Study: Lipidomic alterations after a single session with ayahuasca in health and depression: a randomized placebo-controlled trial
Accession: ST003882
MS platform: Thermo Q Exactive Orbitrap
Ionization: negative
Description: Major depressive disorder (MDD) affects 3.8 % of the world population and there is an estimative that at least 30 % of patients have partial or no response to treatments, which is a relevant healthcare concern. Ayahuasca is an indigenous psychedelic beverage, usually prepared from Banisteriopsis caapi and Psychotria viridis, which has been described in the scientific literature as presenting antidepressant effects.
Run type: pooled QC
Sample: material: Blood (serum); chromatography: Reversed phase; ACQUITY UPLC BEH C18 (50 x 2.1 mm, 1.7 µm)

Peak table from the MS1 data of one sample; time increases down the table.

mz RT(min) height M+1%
385.188 11.14 2.3e5 -
419.228 11.14 2.1e5 -
859.567 11.15 4.6e5 -
982.562 11.15 4.0e5 -
417.249 11.15 3.1e5 -
287.187 11.15 2.3e5 -
854.541 11.15 2.1e5 -
760.764 11.17 4.1e5 -
951.564 11.17 3.0e5 -
796.568 11.17 2.2e5 -
300.081 11.18 3.3e5 -
937.595 11.18 2.9e5 -
453.395 11.18 2.2e5 -
375.239 11.19 2.9e5 -
248.080 11.19 2.8e5 -
429.250 11.19 2.5e5 -
876.573 11.20 4.4e5 -
215.129 11.20 2.7e5 -
1063.574 11.20 2.6e5 -
309.174 11.20 2.6e5 -
285.026 11.20 2.6e5 -
287.045 11.20 2.3e5 -
333.192 11.20 2.1e5 -
702.597 11.21 4.1e5 -
1003.607 11.21 3.7e5 74
877.530 11.21 3.6e5 -
271.155 11.21 3.0e5 -
1112.570 11.21 2.8e5 -
881.621 11.22 4.6e5 -
925.577 11.22 4.6e5 90
747.582 11.22 4.1e5 -
194.989 11.22 3.0e5 -
457.246 11.22 2.8e5 -
519.149 11.22 2.6e5 -
226.145 11.22 2.4e5 -
1006.582 11.24 4.7e5 68
202.029 11.24 3.5e5 -
358.962 11.25 3.7e5 -
301.129 11.25 3.0e5 -
961.552 11.26 4.4e5 88
301.011 11.26 2.9e5 -
174.992 11.26 2.7e5 -
139.076 11.26 2.1e5 -
977.921 11.27 2.8e5 -
585.331 11.27 2.7e5 -
432.950 11.27 2.2e5 -
898.612 11.29 4.4e5 -
764.599 11.29 3.1e5 -
517.301 11.29 2.9e5 -
963.551 11.30 4.5e5 -
722.514 11.30 4.3e5 -
479.484 11.30 4.2e5 -
280.979 11.30 3.4e5 -
202.997 11.30 2.9e5 -
203.983 11.30 2.8e5 -
1113.568 11.30 2.8e5 -
859.617 11.30 2.8e5 -
971.832 11.30 2.4e5 -
516.935 11.30 2.2e5 -
1000.865 11.30 2.1e5 -
383.317 11.30 2.0e5 -
141.062 11.30 1.8e5 -
428.581 11.31 2.0e5 -
535.546 11.32 3.6e5 -
475.175 11.32 2.9e5 -
124.994 11.32 2.1e5 -
844.857 11.33 3.8e5 -
1075.592 11.33 3.5e5 -
748.528 11.33 3.1e5 -
999.863 11.33 3.0e5 -
102.851 11.33 2.2e5 -
141.053 11.33 1.9e5 -
127.040 11.34 2.6e5 -
231.124 11.34 2.2e5 -
441.018 11.34 2.2e5 -
843.854 11.35 4.1e5 -
168.914 11.35 3.6e5 -
447.271 11.35 3.3e5 -
627.019 11.35 2.4e5 -
807.622 11.37 4.2e5 -
591.319 11.37 2.9e5 -
509.353 11.37 2.4e5 -
416.976 11.37 2.4e5 -
247.119 11.37 1.7e5 -
476.983 11.38 3.2e5 -
351.252 11.38 2.9e5 -
377.967 11.38 2.7e5 -
417.322 11.38 2.7e5 -
447.224 11.38 2.4e5 -
137.061 11.38 2.4e5 -
350.948 11.39 3.7e5 -
487.255 11.39 3.0e5 -
423.180 11.39 2.7e5 -
465.987 11.39 2.5e5 -
133.992 11.39 2.4e5 -
193.962 11.39 2.1e5 -
621.001 11.40 3.6e5 -
281.174 11.40 2.7e5 -
886.903 11.40 2.3e5 -
297.008 11.40 2.1e5 -
385.259 11.40 2.0e5 -
355.285 11.40 1.9e5 -
521.530 11.42 3.7e5 -
407.283 11.42 2.6e5 -
299.223 11.42 2.6e5 -
187.010 11.42 2.4e5 -
355.011 11.42 2.1e5 -
549.561 11.44 3.0e5 -
669.296 11.44 2.8e5 -
535.546 11.44 2.6e5 -
194.989 11.44 2.3e5 -
112.077 11.44 1.5e5 -
885.901 11.45 4.1e5 -
141.023 11.45 3.4e5 -
485.308 11.45 2.8e5 -
229.181 11.45 2.7e5 -
203.093 11.45 2.3e5 -
668.603 11.45 1.9e5 -
150.002 11.45 1.9e5 -
337.206 11.46 2.7e5 -
401.254 11.48 2.7e5 -
410.162 11.48 2.6e5 -
704.737 11.48 2.5e5 -
357.156 11.48 2.5e5 -
483.174 11.48 2.2e5 -
217.088 11.48 1.8e5 -
627.018 11.49 1.9e5 -
494.224 11.49 1.9e5 -
848.654 11.50 2.9e5 -
306.027 11.50 2.8e5 -
377.182 11.50 2.1e5 -
431.192 11.51 1.8e5 -
927.948 11.52 3.3e5 -
489.191 11.52 2.7e5 -
287.045 11.52 2.6e5 -
431.265 11.52 2.4e5 -
494.342 11.52 2.3e5 -
126.905 11.52 2.2e5 -
301.011 11.52 2.2e5 -
279.164 11.52 2.0e5 -
309.111 11.52 2.0e5 -
231.087 11.52 2.0e5 -
149.061 11.52 1.9e5 -
437.027 11.52 1.9e5 -
718.752 11.53 4.4e5 -
178.124 11.53 3.9e5 -
394.976 11.53 3.0e5 -
141.012 11.53 2.6e5 -
519.149 11.53 2.5e5 -
477.325 11.53 2.3e5 -
424.388 11.53 2.3e5 -
425.364 11.53 1.9e5 -
422.302 11.55 3.5e5 -
267.124 11.55 2.5e5 -
300.081 11.55 2.4e5 -
329.197 11.55 2.2e5 -
517.301 11.56 3.8e5 -
470.279 11.56 3.3e5 -
243.196 11.56 2.5e5 -
406.288 11.56 2.3e5 -
297.170 11.56 2.2e5 -
465.986 11.56 2.1e5 -
295.095 11.56 1.8e5 -
291.145 11.56 1.8e5 -
491.247 11.57 2.5e5 -
227.054 11.57 2.3e5 -
533.295 11.57 2.3e5 -
423.421 11.57 2.2e5 -
202.997 11.57 2.1e5 -
467.206 11.58 3.3e5 -
371.280 11.58 2.3e5 -
101.061 11.58 1.8e5 -
745.780 11.60 4.6e5 -
338.240 11.60 3.2e5 -
457.999 11.60 2.7e5 -
135.045 11.60 2.3e5 -
167.071 11.60 1.9e5 -
443.045 11.60 1.9e5 -
847.652 11.61 3.4e5 -
396.146 11.61 2.6e5 -
195.103 11.61 2.2e5 -
759.796 11.62 4.0e5 69
200.174 11.62 3.5e5 -
385.223 11.62 3.3e5 -
171.066 11.62 2.4e5 -
523.256 11.62 2.3e5 -
501.307 11.62 2.0e5 -
340.294 11.62 1.9e5 -
577.593 11.63 3.0e5 -
445.208 11.63 2.6e5 -
306.027 11.63 1.9e5 -
387.275 11.63 1.9e5 -
261.171 11.63 1.9e5 -
255.087 11.64 2.4e5 -
394.271 11.65 2.6e5 -
369.265 11.65 2.6e5 -
320.110 11.65 2.2e5 -
616.326 11.65 2.2e5 -
495.225 11.65 2.1e5 -
368.242 11.65 1.9e5 -
